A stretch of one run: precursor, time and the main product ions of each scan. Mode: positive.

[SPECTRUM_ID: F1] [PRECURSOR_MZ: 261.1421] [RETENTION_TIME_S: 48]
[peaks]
107.072 = 0.12
112.995 = 0.10
132.102 = 0.19
198.113 = 0.25
243.143 = 0.19
244.138 = 0.23
245.220 = 0.10
261.142 = 1.00

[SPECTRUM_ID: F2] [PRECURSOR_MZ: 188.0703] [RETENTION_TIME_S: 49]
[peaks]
96.962 = 0.20
123.075 = 0.13
126.089 = 0.09
132.102 = 0.32
142.063 = 0.13
144.082 = 0.21
146.055 = 0.18
188.068 = 1.00

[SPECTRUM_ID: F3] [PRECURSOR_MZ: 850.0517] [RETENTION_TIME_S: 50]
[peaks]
172.006 = 0.04
175.992 = 0.04
225.935 = 0.04
228.911 = 0.05
229.162 = 0.05
299.927 = 0.06
320.927 = 0.04
337.944 = 0.08
339.941 = 0.05
359.952 = 0.06
451.959 = 0.08
504.980 = 0.05
543.951 = 0.08
551.992 = 0.05
563.966 = 0.06
583.962 = 0.05
635.965 = 0.04
655.966 = 0.08
675.988 = 0.14
789.990 = 0.05
807.999 = 1.00
809.011 = 0.27
850.042 = 0.51

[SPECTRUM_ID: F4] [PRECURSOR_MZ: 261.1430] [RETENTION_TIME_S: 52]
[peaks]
84.043 = 0.04
132.106 = 0.34
182.124 = 0.10
199.043 = 0.14
205.100 = 0.15
208.954 = 0.04
242.150 = 0.11
243.138 = 0.23
246.066 = 0.15
261.141 = 1.00

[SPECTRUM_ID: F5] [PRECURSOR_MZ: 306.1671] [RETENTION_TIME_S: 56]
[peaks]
102.053 = 0.23
120.069 = 0.17
129.063 = 0.23
132.103 = 0.57
165.024 = 0.14
175.046 = 0.19
175.075 = 1.00
176.076 = 0.39
184.117 = 0.13
185.130 = 0.20
193.084 = 0.11
216.140 = 0.15
229.109 = 0.14
247.016 = 0.07
260.166 = 0.11
263.126 = 0.20
270.147 = 0.14
274.235 = 0.18
288.154 = 0.46
289.118 = 0.10
291.159 = 0.11
299.189 = 0.07
303.127 = 0.07
306.171 = 0.87

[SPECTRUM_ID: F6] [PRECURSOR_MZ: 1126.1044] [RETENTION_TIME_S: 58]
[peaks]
188.069 = 0.51
189.075 = 0.07
205.097 = 1.00
206.098 = 0.12
790.015 = 0.05
922.013 = 0.33
923.027 = 0.10

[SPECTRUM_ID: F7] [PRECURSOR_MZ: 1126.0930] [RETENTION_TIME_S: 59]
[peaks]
188.070 = 0.49
205.099 = 1.00
206.100 = 0.06
207.105 = 0.05
790.000 = 0.05
922.012 = 0.32
923.035 = 0.05

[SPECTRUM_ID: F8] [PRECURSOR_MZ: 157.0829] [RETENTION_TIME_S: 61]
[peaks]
86.096 = 0.31
112.080 = 0.23
116.974 = 0.21
125.002 = 0.10
141.086 = 0.22
157.080 = 1.00

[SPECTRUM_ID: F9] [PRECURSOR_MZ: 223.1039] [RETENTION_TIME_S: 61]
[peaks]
120.079 = 0.25
125.062 = 0.20
131.043 = 0.17
139.961 = 0.11
152.069 = 0.09
159.966 = 0.13
164.022 = 0.16
166.084 = 0.11
166.989 = 0.12
177.059 = 0.15
180.950 = 0.09
182.949 = 0.09
199.996 = 0.14
205.196 = 0.13
207.135 = 0.13
223.104 = 1.00

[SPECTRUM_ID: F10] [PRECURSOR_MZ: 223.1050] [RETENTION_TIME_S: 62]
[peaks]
120.081 = 1.00

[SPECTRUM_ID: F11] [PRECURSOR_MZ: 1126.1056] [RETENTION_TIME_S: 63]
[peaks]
159.092 = 0.07
188.069 = 0.39
189.071 = 0.10
205.046 = 0.04
205.097 = 1.00
206.100 = 0.08
922.010 = 0.29

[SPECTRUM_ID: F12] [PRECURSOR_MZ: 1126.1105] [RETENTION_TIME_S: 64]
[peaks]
159.092 = 0.05
188.072 = 0.47
189.079 = 0.06
205.096 = 1.00
206.099 = 0.12
922.010 = 0.32

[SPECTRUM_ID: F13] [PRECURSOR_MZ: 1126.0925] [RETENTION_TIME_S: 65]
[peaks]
188.069 = 0.45
205.096 = 1.00
206.100 = 0.16
922.008 = 0.26
923.023 = 0.06

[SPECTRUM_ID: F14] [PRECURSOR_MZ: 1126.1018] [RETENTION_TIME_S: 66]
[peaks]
159.095 = 0.07
188.072 = 0.44
189.074 = 0.15
205.097 = 1.00
922.009 = 0.24
923.004 = 0.06

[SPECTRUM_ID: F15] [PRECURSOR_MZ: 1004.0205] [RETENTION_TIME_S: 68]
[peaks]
80.055 = 0.10
84.908 = 0.08
223.093 = 0.09
232.917 = 0.09
397.151 = 0.07
402.242 = 0.06
505.963 = 0.10
552.109 = 0.10
559.893 = 0.07
591.040 = 0.04
651.880 = 0.09
872.028 = 0.08
881.241 = 0.08
943.990 = 1.00
944.995 = 0.37
946.764 = 0.07

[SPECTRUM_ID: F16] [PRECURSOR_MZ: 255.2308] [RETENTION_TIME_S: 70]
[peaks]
95.088 = 0.51
115.071 = 0.25
125.094 = 0.23
151.099 = 0.41
153.127 = 0.37
157.124 = 0.73
161.078 = 0.30
163.147 = 0.50
165.160 = 0.25
175.094 = 0.41
181.157 = 0.35
193.051 = 0.18
195.059 = 0.23
197.185 = 0.33
213.173 = 0.09
219.100 = 0.41
219.208 = 1.00
233.038 = 0.22
237.146 = 0.26
237.222 = 0.82
239.137 = 0.44

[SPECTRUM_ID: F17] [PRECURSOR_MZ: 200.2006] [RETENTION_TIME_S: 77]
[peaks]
102.094 = 0.19
125.092 = 0.16
155.100 = 0.12
158.964 = 0.37
163.073 = 0.10
200.199 = 1.00

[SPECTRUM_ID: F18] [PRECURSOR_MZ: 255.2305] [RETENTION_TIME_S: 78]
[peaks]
93.069 = 0.19
99.083 = 0.16
108.088 = 0.38
123.111 = 0.19
125.133 = 0.08
129.088 = 0.50
139.110 = 0.35
163.150 = 0.52
167.159 = 0.34
171.145 = 0.53
173.079 = 0.07
173.952 = 0.08
177.121 = 0.13
181.160 = 0.21
182.089 = 0.27
195.116 = 0.05
202.991 = 0.38
219.200 = 0.25
226.991 = 0.21
232.031 = 0.22
237.073 = 0.14
237.224 = 1.00
238.221 = 0.27
251.040 = 0.19

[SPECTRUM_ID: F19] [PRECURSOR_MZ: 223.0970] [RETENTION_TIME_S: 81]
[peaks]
110.005 = 0.09
120.084 = 1.00
121.104 = 0.62
141.958 = 0.33
159.967 = 0.81
166.089 = 0.78
168.028 = 0.21
177.100 = 0.49
205.051 = 0.52
216.965 = 0.27

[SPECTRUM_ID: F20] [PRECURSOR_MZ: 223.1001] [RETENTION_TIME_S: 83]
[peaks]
120.082 = 0.22
209.950 = 0.06
223.102 = 1.00

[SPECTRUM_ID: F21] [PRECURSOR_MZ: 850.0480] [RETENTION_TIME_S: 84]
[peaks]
328.966 = 0.05
543.969 = 0.05
563.971 = 0.07
675.987 = 0.11
808.002 = 1.00
809.019 = 0.16
850.042 = 0.42

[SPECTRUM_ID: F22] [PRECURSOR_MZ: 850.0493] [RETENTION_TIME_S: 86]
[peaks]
145.997 = 0.04
177.982 = 0.04
227.923 = 0.04
249.068 = 0.05
319.948 = 0.04
359.940 = 0.04
523.955 = 0.08
563.961 = 0.06
564.977 = 0.05
675.977 = 0.14
807.999 = 1.00
808.999 = 0.20
850.040 = 0.36

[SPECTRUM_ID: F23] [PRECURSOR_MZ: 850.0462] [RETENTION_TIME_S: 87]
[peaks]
299.932 = 0.04
317.958 = 0.04
451.965 = 0.06
563.981 = 0.08
583.973 = 0.08
675.977 = 0.06
676.004 = 0.08
808.005 = 1.00
809.007 = 0.15
810.017 = 0.07
850.053 = 0.38

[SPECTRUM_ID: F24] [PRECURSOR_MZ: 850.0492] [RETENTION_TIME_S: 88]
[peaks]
319.935 = 0.06
359.944 = 0.07
431.946 = 0.05
543.961 = 0.06
583.970 = 0.05
655.973 = 0.07
675.976 = 0.13
807.994 = 1.00
809.000 = 0.14
850.051 = 0.31

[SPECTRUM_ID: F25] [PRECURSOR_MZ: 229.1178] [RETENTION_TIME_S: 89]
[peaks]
86.092 = 0.10
116.070 = 0.23
118.087 = 0.61
128.948 = 0.04
130.066 = 0.20
182.991 = 0.10
183.113 = 1.00
202.127 = 0.12
211.106 = 0.10
214.925 = 0.04
229.121 = 0.69

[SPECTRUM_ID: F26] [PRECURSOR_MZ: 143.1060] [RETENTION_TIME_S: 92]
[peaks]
125.097 = 0.61
143.110 = 1.00

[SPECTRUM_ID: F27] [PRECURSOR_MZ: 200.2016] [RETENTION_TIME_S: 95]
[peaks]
84.952 = 0.27
101.061 = 0.83
111.119 = 0.90
127.041 = 1.00
167.102 = 0.54
178.970 = 0.78
183.106 = 0.45

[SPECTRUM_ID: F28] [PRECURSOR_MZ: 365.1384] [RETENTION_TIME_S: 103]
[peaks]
129.066 = 0.22
226.059 = 0.15
291.037 = 0.18
321.140 = 0.26
345.177 = 0.12
348.156 = 0.12
359.243 = 0.11
365.143 = 1.00

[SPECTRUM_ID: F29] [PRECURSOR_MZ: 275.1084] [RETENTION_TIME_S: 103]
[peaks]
113.058 = 0.79
120.082 = 0.60
123.076 = 0.59
162.046 = 0.58
166.087 = 0.60
171.111 = 0.31
209.793 = 0.22
230.134 = 0.64
257.199 = 0.60
257.250 = 1.00
258.192 = 0.69
259.114 = 0.30
273.179 = 0.74

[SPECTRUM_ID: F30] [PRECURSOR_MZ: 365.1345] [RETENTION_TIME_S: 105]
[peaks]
117.073 = 0.05
120.080 = 0.14
157.124 = 0.14
183.104 = 0.21
185.076 = 0.17
185.127 = 0.18
228.084 = 0.11
241.144 = 0.12
279.161 = 0.14
289.253 = 0.19
298.170 = 0.12
319.195 = 0.16
325.105 = 0.06
358.863 = 0.18
363.184 = 0.10
363.257 = 0.15
365.137 = 1.00

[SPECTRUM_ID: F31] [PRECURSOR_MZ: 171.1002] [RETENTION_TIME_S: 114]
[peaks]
112.040 = 0.22
148.016 = 0.15
171.101 = 1.00

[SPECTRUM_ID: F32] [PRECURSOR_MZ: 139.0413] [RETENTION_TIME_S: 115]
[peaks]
121.038 = 0.20
121.098 = 0.25
139.039 = 1.00

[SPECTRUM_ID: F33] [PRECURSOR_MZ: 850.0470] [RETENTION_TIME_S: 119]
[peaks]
222.027 = 0.04
288.004 = 0.04
299.936 = 0.05
427.074 = 0.05
523.960 = 0.05
563.960 = 0.12
583.981 = 0.06
635.982 = 0.04
675.980 = 0.16
807.997 = 1.00
808.997 = 0.20
850.051 = 0.42

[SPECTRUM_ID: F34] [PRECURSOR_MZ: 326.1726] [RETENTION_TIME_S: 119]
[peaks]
209.091 = 0.08
220.136 = 0.09
231.099 = 0.11
232.137 = 0.05
235.142 = 0.08
253.152 = 0.07
264.166 = 0.09
265.111 = 0.05
265.159 = 0.10
265.245 = 0.08
280.165 = 0.29
303.174 = 0.05
303.296 = 0.11
307.180 = 0.06
308.145 = 0.06
324.173 = 0.08
326.170 = 1.00

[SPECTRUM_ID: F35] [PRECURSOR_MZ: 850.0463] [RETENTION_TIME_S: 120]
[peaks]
245.937 = 0.08
248.925 = 0.05
299.933 = 0.05
423.116 = 0.05
583.967 = 0.05
675.972 = 0.10
808.001 = 1.00
809.002 = 0.18
850.048 = 0.43

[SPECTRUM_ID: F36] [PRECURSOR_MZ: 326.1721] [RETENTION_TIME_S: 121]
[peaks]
110.073 = 0.12
137.061 = 0.10
154.070 = 0.09
167.092 = 0.10
173.126 = 0.09
185.162 = 0.09
204.113 = 0.17
205.062 = 0.12
233.128 = 0.05
239.148 = 0.08
245.223 = 0.13
262.153 = 0.17
265.154 = 0.12
265.260 = 0.13
267.249 = 0.07
280.165 = 0.49
281.175 = 0.17
281.242 = 0.04
297.176 = 0.10
297.769 = 0.06
303.295 = 0.11
304.278 = 0.08
307.113 = 0.05
310.173 = 0.12
326.172 = 1.00

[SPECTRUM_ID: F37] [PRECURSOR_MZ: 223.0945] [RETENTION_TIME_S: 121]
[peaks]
97.096 = 0.12
223.093 = 1.00

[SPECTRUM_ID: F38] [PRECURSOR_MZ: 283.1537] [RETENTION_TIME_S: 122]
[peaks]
99.891 = 0.05
111.076 = 0.08
135.132 = 0.12
147.070 = 0.09
161.099 = 0.05
177.110 = 0.09
181.159 = 0.08
183.030 = 0.08
199.098 = 0.12
207.204 = 0.10
225.225 = 0.11
228.138 = 0.10
229.149 = 0.05
240.135 = 0.02
243.234 = 0.06
245.095 = 0.02
263.243 = 0.07
265.251 = 0.11
267.081 = 0.06
268.102 = 0.10
274.027 = 0.10
283.151 = 1.00

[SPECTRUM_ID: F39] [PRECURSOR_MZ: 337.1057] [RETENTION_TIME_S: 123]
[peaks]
99.051 = 0.06
112.061 = 0.08
112.110 = 0.05
116.062 = 0.02
135.120 = 0.09
137.061 = 0.08
146.061 = 0.03
147.068 = 0.05
161.097 = 0.07
166.086 = 0.05
173.072 = 0.06
184.075 = 0.10
244.230 = 0.07
260.121 = 0.04
274.150 = 0.03
275.193 = 0.04
278.766 = 0.02
306.205 = 0.04
311.183 = 0.03
315.022 = 0.06
319.158 = 0.06
319.283 = 0.05
320.141 = 0.02
328.081 = 0.13
335.181 = 0.07
337.107 = 1.00

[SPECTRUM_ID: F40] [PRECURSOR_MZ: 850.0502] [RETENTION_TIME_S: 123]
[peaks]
248.913 = 0.07
431.943 = 0.07
451.949 = 0.04
563.972 = 0.12
675.974 = 0.23
808.003 = 1.00
808.997 = 0.16
850.051 = 0.38

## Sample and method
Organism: Homo sapiens
MS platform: maXis
Preparation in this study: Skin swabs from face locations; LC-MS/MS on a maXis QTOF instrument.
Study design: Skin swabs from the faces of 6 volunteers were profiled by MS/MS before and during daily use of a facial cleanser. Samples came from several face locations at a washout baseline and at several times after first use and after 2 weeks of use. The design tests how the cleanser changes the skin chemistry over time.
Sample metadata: time: day 14, 24 hours after use; treatment: Colgate facial cleanser; material: facial skin swab
Data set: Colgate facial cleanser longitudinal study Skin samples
